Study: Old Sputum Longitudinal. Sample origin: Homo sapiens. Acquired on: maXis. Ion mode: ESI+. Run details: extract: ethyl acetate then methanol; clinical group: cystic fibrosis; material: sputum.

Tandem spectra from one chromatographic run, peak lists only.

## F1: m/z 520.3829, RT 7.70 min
strong (>50%): 348.361, 349.362
medium (10-50%): 366.369, 231.138, 446.337, 155.004, 502.368, 236.233, 367.370, 332.211, 266.299, 313.207, 107.960, 322.345, 381.268, 166.087, 331.197, 341.231, 366.756
weak (<10%): 211.140, 350.265, 107.004, 250.247, 340.119, 517.337, 48.029, 87.954, 172.107

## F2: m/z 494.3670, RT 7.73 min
strong (>50%): 322.343
medium (10-50%): 202.076, 314.207, 172.053, 142.933, 211.135, 207.127, 220.930, 370.339, 155.011, 457.813, 436.277, 323.350, 324.347, 331.214, 183.056, 268.287, 313.900, 154.008, 420.312, 324.152, 326.952, 137.016, 240.901, 104.962, 369.168, 275.114, 373.305

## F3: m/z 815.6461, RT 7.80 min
strong (>50%): 184.068, 815.636
medium (10-50%): 812.534, 813.557, 204.082, 632.561, 631.559, 812.545, 119.853, 387.291, 684.963, 722.794, 495.295, 647.449, 472.180, 793.703, 366.133, 144.058, 645.992, 123.969, 168.058, 274.086, 813.612, 777.166, 420.310, 627.443, 725.707, 754.516

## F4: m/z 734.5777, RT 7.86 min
strong (>50%): 184.069
medium (10-50%): 734.587, 379.277, 381.293
weak (<10%): 590.793, 90.958, 339.292, 454.231, 138.089, 502.289, 111.897, 504.352, 284.123, 458.545, 185.073, 165.158, 506.349, 551.492, 63.978, 589.572, 186.070, 206.086, 259.163, 495.243, 659.293, 124.994, 681.521, 159.139

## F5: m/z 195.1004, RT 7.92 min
strong (>50%): 121.020, 95.044
medium (10-50%): 151.042, 171.044, 147.945

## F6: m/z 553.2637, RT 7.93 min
strong (>50%): 339.218, 403.830, 225.042, 315.273, 115.064, 449.305, 533.164, 109.093, 183.199, 385.273, 158.845, 207.053, 295.189, 242.082, 256.250, 337.194
medium (10-50%): 372.844, 391.197, 434.286, 506.354, 550.334, 551.356, 223.056, 267.138, 332.215, 507.368, 509.162, 312.021

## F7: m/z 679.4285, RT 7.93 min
strong (>50%): 637.297, 430.277, 357.222, 581.245, 146.114, 391.232, 371.232, 197.081, 418.929, 637.877, 138.047, 320.192, 660.269, 676.396, 143.860, 331.950, 459.117, 525.192, 155.007, 313.252, 340.288, 493.292, 529.331, 317.170, 293.186, 635.874
medium (10-50%): 528.310, 659.271

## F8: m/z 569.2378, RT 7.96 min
strong (>50%): 279.186, 277.171, 329.174
medium (10-50%): 327.155, 433.117, 367.186, 331.168, 483.282, 295.196, 410.083, 566.218, 301.733, 274.195, 427.957, 443.170, 330.180, 104.101, 174.084, 329.111, 460.337, 526.328, 534.341, 347.267, 464.307, 238.102, 453.215, 339.216, 493.381

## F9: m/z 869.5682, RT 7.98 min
strong (>50%): 553.257
medium (10-50%): 554.257, 512.206
weak (<10%): 555.266, 581.171, 726.399, 808.582, 184.073, 571.223, 450.111, 366.139, 867.644, 506.351, 846.635, 682.503, 509.261, 563.249, 204.083, 309.272, 689.799, 201.138, 605.554, 262.048, 397.197, 556.282, 423.261, 529.170, 829.569

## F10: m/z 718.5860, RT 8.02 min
strong (>50%): 184.069
medium (10-50%): 381.299, 185.073, 382.303, 339.287, 378.273, 121.069, 243.874, 359.018, 360.323, 102.118, 407.272, 471.234, 349.176, 339.216, 193.124, 276.281, 433.825, 553.246, 413.770, 452.316, 531.393, 630.218, 146.129, 481.281
weak (<10%): 450.804, 279.272, 716.450

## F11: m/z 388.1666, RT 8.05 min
strong (>50%): 147.109
medium (10-50%): 331.215, 271.064, 356.140, 386.282, 204.146, 262.060, 326.963, 111.112, 341.232, 244.117, 346.767, 371.282, 132.091, 305.227, 142.933, 169.997, 380.256, 125.974, 309.296, 233.027, 295.069, 366.136, 162.089, 327.215, 191.166, 164.910, 349.220

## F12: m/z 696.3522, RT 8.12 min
strong (>50%): 659.289, 637.304
medium (10-50%): 581.239, 381.295, 337.265, 517.277, 582.245, 638.309, 677.282, 664.895, 576.734, 190.169, 339.279, 660.291, 639.320, 535.280, 304.039
weak (<10%): 338.298, 609.985, 665.782, 338.270, 665.305, 547.272, 504.343, 506.358, 184.067, 583.251, 217.863

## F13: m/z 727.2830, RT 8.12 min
strong (>50%): 337.266, 669.502, 365.305, 668.489, 184.070
medium (10-50%): 413.263, 303.703, 570.957, 436.265, 677.315, 282.102, 422.795, 478.344, 640.297, 660.292, 309.275, 585.508, 130.064, 123.111, 326.179, 339.286, 363.295, 195.125, 423.781, 571.928, 674.786, 612.942, 209.136

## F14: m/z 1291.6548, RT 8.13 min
strong (>50%): 659.287
medium (10-50%): 637.298, 660.295, 654.313, 637.337, 301.201, 465.242, 684.199, 675.582, 950.241, 679.310, 1102.957, 1125.677, 580.260, 655.326, 977.964, 642.640, 659.549, 656.584, 639.320, 745.598, 766.290, 830.211, 637.476, 687.418, 895.555, 762.594, 1007.437

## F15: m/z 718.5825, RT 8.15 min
strong (>50%): 184.068
medium (10-50%): 339.290, 381.292, 360.317, 67.036, 382.294, 361.325
weak (<10%): 248.971, 406.289, 413.778, 448.816, 413.248, 149.036, 216.830, 234.228, 332.157, 357.271, 611.534, 656.503, 427.162, 504.345, 641.349, 383.323, 460.230, 209.925, 321.204, 344.315, 362.312

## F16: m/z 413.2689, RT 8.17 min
strong (>50%): 339.212, 321.213, 357.228, 413.265, 352.787, 333.169
medium (10-50%): 398.776, 163.103, 381.283, 390.226, 322.206, 350.239, 363.231, 171.075, 301.134, 331.215, 269.076, 335.172, 396.419, 169.046, 249.178, 282.977, 300.183, 360.255, 313.192, 367.183, 119.087, 185.126

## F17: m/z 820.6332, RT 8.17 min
strong (>50%): 184.068
medium (10-50%): 186.072, 65.091, 299.249, 151.015, 323.153, 185.071, 146.979, 477.721, 757.503, 633.573, 759.541, 280.256
weak (<10%): 485.142, 221.137, 817.362, 682.128, 313.935, 418.294, 543.193, 184.096, 430.255, 760.589, 467.174, 553.240, 478.292, 638.339, 222.803

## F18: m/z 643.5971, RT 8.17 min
strong (>50%): 391.301
medium (10-50%): 643.594, 121.008, 392.302, 641.348, 391.779, 280.156, 227.118, 184.069, 371.293, 379.209, 314.076, 373.292, 131.073, 264.264, 371.247, 116.105, 209.075, 274.063, 407.294, 428.248, 559.293, 365.279, 523.446, 341.231, 360.326, 376.718, 337.263

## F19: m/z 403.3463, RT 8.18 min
strong (>50%): 337.203, 184.066, 377.301, 106.907, 244.113, 221.907, 331.210, 119.078, 125.987, 368.285
medium (10-50%): 341.240, 101.050, 86.091, 206.114, 259.236, 228.027, 355.306, 320.202, 240.098, 259.999, 313.200, 343.194, 119.063, 319.202, 339.206, 127.101, 247.163, 120.920

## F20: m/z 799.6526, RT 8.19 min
strong (>50%): 184.068
medium (10-50%): 185.072, 124.990
weak (<10%): 204.087, 413.255, 620.827, 130.834, 441.290, 659.957, 264.271, 462.284, 330.895, 423.293, 540.201, 557.859, 93.874, 345.186, 509.368, 366.143, 186.071, 457.280, 173.072, 381.284, 395.149, 455.406, 605.550, 655.515, 216.971

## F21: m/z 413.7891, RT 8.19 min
strong (>50%): 339.218, 119.076, 331.209, 375.256, 118.067, 381.276, 283.165
medium (10-50%): 395.295, 371.764, 372.269, 300.190, 352.290, 323.232, 241.123, 295.187, 236.750, 335.161, 368.278, 411.477, 217.123, 301.143, 372.232, 409.112, 375.283, 124.993, 313.216, 340.230, 412.240

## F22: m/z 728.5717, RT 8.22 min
strong (>50%): 385.232, 586.535, 367.285, 366.305, 316.301
medium (10-50%): 337.267, 289.284, 365.294, 400.207, 259.156, 419.344, 355.160, 329.179, 430.279, 659.311, 669.489, 169.062, 294.310, 341.309, 381.276, 507.443, 335.198, 419.287, 107.084, 264.151, 369.742, 668.490, 95.075

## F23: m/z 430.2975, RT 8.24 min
strong (>50%): 319.164, 318.160, 427.331, 298.245, 326.963
medium (10-50%): 89.900, 164.981, 326.242, 214.980, 133.078, 312.281, 295.199, 325.234, 123.109, 117.064, 344.979, 130.043, 240.981, 385.253, 124.990, 198.988, 297.099, 318.013, 343.189, 428.353, 313.196, 427.137, 259.086

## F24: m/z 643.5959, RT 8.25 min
strong (>50%): 391.302
medium (10-50%): 301.206, 478.317, 184.067, 171.005, 497.285, 302.206, 394.303, 284.294, 303.345, 265.061, 513.417, 392.300, 574.408, 295.192, 317.183, 121.007, 136.998, 361.157, 363.301, 540.382, 365.299, 395.762, 578.153, 316.192, 404.301, 331.225, 165.094

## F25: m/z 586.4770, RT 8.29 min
strong (>50%): 284.291
medium (10-50%): 204.091, 285.299, 285.335, 404.782, 492.382, 504.329, 62.889, 119.079, 296.143, 337.201, 312.326, 231.039, 236.129, 436.256, 478.313, 285.258, 274.267, 356.338, 584.153, 126.152, 495.220, 584.206, 217.135, 569.455, 519.321, 328.317, 496.186

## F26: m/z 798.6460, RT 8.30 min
strong (>50%): 184.067
medium (10-50%): 185.071, 443.261, 168.060
weak (<10%): 795.611, 461.265, 437.189, 736.547, 461.173, 111.853, 80.954, 725.734, 781.760, 628.385, 331.211, 535.380, 141.148, 161.914, 183.924, 240.043, 441.244, 441.871, 447.287, 222.103, 363.256, 381.370, 517.319, 528.218

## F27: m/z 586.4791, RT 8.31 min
strong (>50%): 284.287, 392.165
medium (10-50%): 177.108, 161.881, 339.228, 343.204, 293.213, 335.220, 404.778, 584.321, 273.158, 303.189, 421.268, 452.418, 179.104, 338.214, 441.307, 246.238, 281.257, 429.802, 478.344, 493.442, 504.262, 279.039, 286.115, 573.493, 329.219, 337.204

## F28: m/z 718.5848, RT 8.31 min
strong (>50%): 184.068
medium (10-50%): 381.296, 360.320, 340.285, 365.292, 339.288, 345.175, 177.781, 359.309, 382.296
weak (<10%): 377.291, 155.004, 115.113, 378.291, 379.282, 358.298, 520.519, 177.105, 267.261, 336.248, 361.311, 541.303, 551.903, 170.148, 333.176, 461.319, 441.345, 363.942

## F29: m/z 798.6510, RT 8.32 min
strong (>50%): 184.068
medium (10-50%): 185.072
weak (<10%): 442.296, 437.188, 443.264, 735.519, 449.039, 736.531, 520.528, 795.609, 168.052, 796.077, 796.609, 455.292, 124.995, 260.012, 53.034, 146.112, 489.319, 157.097, 116.097, 247.244, 366.133, 339.287, 465.155, 479.802, 735.559, 795.802

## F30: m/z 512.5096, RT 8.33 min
strong (>50%): 256.260, 283.258
medium (10-50%): 284.262, 257.261, 59.057, 156.984, 255.302, 451.162, 322.399, 198.988, 218.089, 372.770, 395.481
weak (<10%): 202.119, 323.232, 248.121, 372.264, 147.112, 425.306, 270.242, 342.155, 184.067, 270.278, 465.276, 219.012, 266.160, 363.180, 258.261

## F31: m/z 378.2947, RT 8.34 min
strong (>50%): 245.154
medium (10-50%): 112.021, 341.304, 357.227, 249.252, 376.334, 95.083, 333.100, 337.168, 359.246, 342.269, 368.292, 114.016, 259.169, 267.260, 341.233, 376.263, 113.974, 123.107, 315.128, 209.041, 223.050, 244.142, 244.110, 267.285, 229.026, 342.301, 194.992

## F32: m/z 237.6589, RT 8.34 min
strong (>50%): 149.004
medium (10-50%): 65.894, 130.993, 175.109, 47.052, 212.139, 235.124, 203.129, 93.076, 112.064, 180.123, 186.986, 131.075, 100.983, 113.053, 219.024, 134.148, 224.127
weak (<10%): 151.968, 112.112

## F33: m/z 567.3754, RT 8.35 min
strong (>50%): 277.172, 329.171, 279.188, 327.161
medium (10-50%): 328.156, 313.176, 478.320, 464.342, 278.182, 567.367, 280.194, 175.141, 180.078, 162.013, 564.358, 219.171, 314.168, 350.318, 201.770, 328.190, 330.657, 331.202, 403.782, 469.172, 488.347, 528.358, 176.986, 399.229

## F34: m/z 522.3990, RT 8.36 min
strong (>50%): 350.374
medium (10-50%): 351.380, 491.358, 504.386, 278.142, 124.995, 381.770, 230.099, 342.243, 250.247, 270.272, 378.280, 519.177, 369.390, 98.088, 417.269, 261.284, 233.224, 519.281, 326.204, 135.884, 143.076, 219.162, 264.251, 359.236, 519.245, 422.140, 520.240

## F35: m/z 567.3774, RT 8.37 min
strong (>50%): 277.174, 329.173, 279.188, 327.155
medium (10-50%): 328.158, 278.178, 330.173, 313.178, 564.350, 176.983, 430.309, 509.347, 445.291, 339.225, 313.227, 321.218, 268.303, 280.188, 343.234, 419.267, 490.355, 506.355, 527.405, 134.844, 217.103, 284.291, 298.273, 564.604

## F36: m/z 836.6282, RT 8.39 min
strong (>50%): 184.068
medium (10-50%): 361.284, 168.006, 834.606, 493.479, 207.996, 475.376, 563.206, 637.585, 781.565, 834.524, 102.087, 679.175, 647.895, 782.589, 155.004, 185.071, 767.562, 774.525, 418.017, 579.292, 627.553, 679.548, 747.461, 575.503, 651.534, 747.510, 449.246

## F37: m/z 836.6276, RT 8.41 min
strong (>50%): 184.068
medium (10-50%): 361.274, 492.474, 654.516, 836.620, 575.494, 766.596, 434.840, 362.286, 458.972, 463.298, 493.463, 366.140, 619.480, 659.304, 341.294, 477.317, 801.458, 151.140, 236.245, 359.183, 360.247, 493.487, 561.319, 257.082, 264.274, 707.546, 651.539

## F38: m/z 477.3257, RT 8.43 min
strong (>50%): 477.327, 341.241, 122.052, 378.256, 466.143
medium (10-50%): 365.188, 155.017, 290.026, 112.986, 339.287, 109.091, 154.933, 358.821, 307.103, 359.240, 223.038, 301.035, 149.002, 331.370, 363.165, 157.994, 223.068, 235.051, 251.048, 474.361, 367.191, 375.233, 463.299

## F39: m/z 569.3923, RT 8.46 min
strong (>50%): 277.173, 279.190, 327.156, 329.172
medium (10-50%): 280.191, 313.177, 330.171, 527.345, 328.159, 278.176, 528.354, 464.341, 341.298, 567.383
weak (<10%): 464.374, 123.111, 309.243, 381.199, 479.335, 314.176, 332.214, 490.318, 163.149, 235.121, 316.181, 488.249, 314.069, 176.988

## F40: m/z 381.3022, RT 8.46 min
strong (>50%): 359.243, 149.005, 360.249
medium (10-50%): 317.935, 112.017, 223.047, 175.138, 322.292, 144.981, 341.235, 95.079, 162.094, 326.801, 98.967, 132.986, 284.301, 318.982, 194.115, 282.188, 164.147, 201.104, 205.036, 137.088, 323.125, 173.014, 297.161, 323.221, 123.111

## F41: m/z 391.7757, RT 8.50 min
strong (>50%): 381.267, 368.797, 247.175, 319.210, 331.213, 360.833, 246.157, 337.201, 365.652, 379.058, 130.998, 311.185, 370.281
medium (10-50%): 175.025, 358.712, 149.016, 323.239, 270.164, 389.254, 320.189, 371.297, 104.099, 225.003, 204.088, 303.113, 345.220, 354.242, 184.070

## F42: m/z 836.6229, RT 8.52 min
strong (>50%): 184.068, 836.617
medium (10-50%): 185.078, 777.523, 493.483, 472.331, 652.538, 653.536, 492.471, 654.545, 361.265, 475.463, 651.538, 236.234, 107.080, 449.313, 199.117, 239.230, 421.281, 693.625, 172.113, 418.184, 491.962, 209.216, 834.641, 366.147, 491.305, 362.266

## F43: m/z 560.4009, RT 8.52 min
strong (>50%): 283.265, 239.088, 557.536, 558.522, 410.284, 499.053, 220.927, 146.112, 249.147, 254.155, 392.216, 256.259, 321.225, 392.275, 506.386, 359.224, 372.924, 381.276, 448.254, 502.994, 181.112, 273.256, 301.283, 339.107, 109.057, 462.327, 496.279, 558.447

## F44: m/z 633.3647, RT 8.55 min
strong (>50%): 631.427, 631.377, 291.851, 479.236, 630.423, 553.339, 292.096, 391.909, 456.719, 274.088, 316.220, 168.056, 214.073, 537.523, 552.817
medium (10-50%): 166.041, 611.376, 381.292, 392.098, 621.313, 381.230, 491.662, 281.183, 615.258, 277.164, 313.171, 317.906, 506.350

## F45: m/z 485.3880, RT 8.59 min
strong (>50%): 209.145, 219.095, 108.062, 282.141, 385.230, 297.113, 285.056, 323.236, 166.955, 121.023, 385.273, 128.954, 184.845, 483.422, 205.082, 340.354, 429.196, 303.037, 483.308, 202.925, 203.069, 276.049, 378.810, 467.798, 395.244, 122.087, 424.317, 463.038

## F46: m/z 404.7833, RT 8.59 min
strong (>50%): 337.199, 359.274
medium (10-50%): 367.336, 265.155, 167.058, 383.771, 339.225, 319.210, 111.107, 313.201, 193.049, 355.203, 147.984, 368.282, 141.157, 323.225, 338.213, 344.968, 365.736, 395.802, 320.195, 341.234, 196.978, 327.218, 251.142, 152.997, 177.105, 195.020

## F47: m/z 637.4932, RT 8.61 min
strong (>50%): 313.178, 397.273
medium (10-50%): 177.086, 314.182, 134.088, 391.263, 351.312, 325.152, 398.288, 144.077, 354.219, 204.131, 264.268, 635.400, 115.091, 133.058, 189.130, 317.233, 464.225, 168.060, 393.158, 430.297, 477.304, 581.261, 107.064, 271.106, 543.299, 223.091

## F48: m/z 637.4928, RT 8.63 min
strong (>50%): 329.242, 313.180, 397.271, 397.344, 399.274, 138.047, 269.095, 398.273
medium (10-50%): 398.304, 575.338, 292.256, 325.157, 339.356, 191.132, 314.178, 404.077, 274.141, 320.900, 520.332, 625.505, 477.317, 335.172, 358.327, 211.097, 283.268, 634.417, 307.150, 635.080

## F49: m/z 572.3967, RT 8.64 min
strong (>50%): 279.188, 330.173, 572.393
medium (10-50%): 329.170, 278.175, 570.382, 280.192, 460.255, 331.169, 177.953, 136.046, 371.220, 345.352, 461.314, 512.364, 408.255, 193.085, 198.180, 199.091, 282.165, 209.041, 402.408, 202.121, 248.129, 340.214, 441.286, 529.156, 295.198

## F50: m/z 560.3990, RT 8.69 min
strong (>50%): 557.530, 500.373, 558.373, 448.256, 389.231, 240.092, 526.264, 173.090, 248.015, 252.124, 290.270, 433.278, 199.139, 335.198, 305.237, 540.257, 254.136, 409.789, 363.218, 49.006, 194.931, 506.373, 171.977, 296.198, 336.161, 370.250, 487.354, 511.215

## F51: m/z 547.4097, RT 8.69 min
strong (>50%): 104.996, 225.071, 313.205
medium (10-50%): 207.058, 478.335, 183.171, 123.005, 429.781, 491.339, 97.092, 265.070, 376.385, 161.095, 165.048, 283.074, 94.860, 109.093, 141.122, 325.041, 341.765, 521.178, 103.048, 195.021, 234.112, 262.009, 336.190, 167.064, 89.051
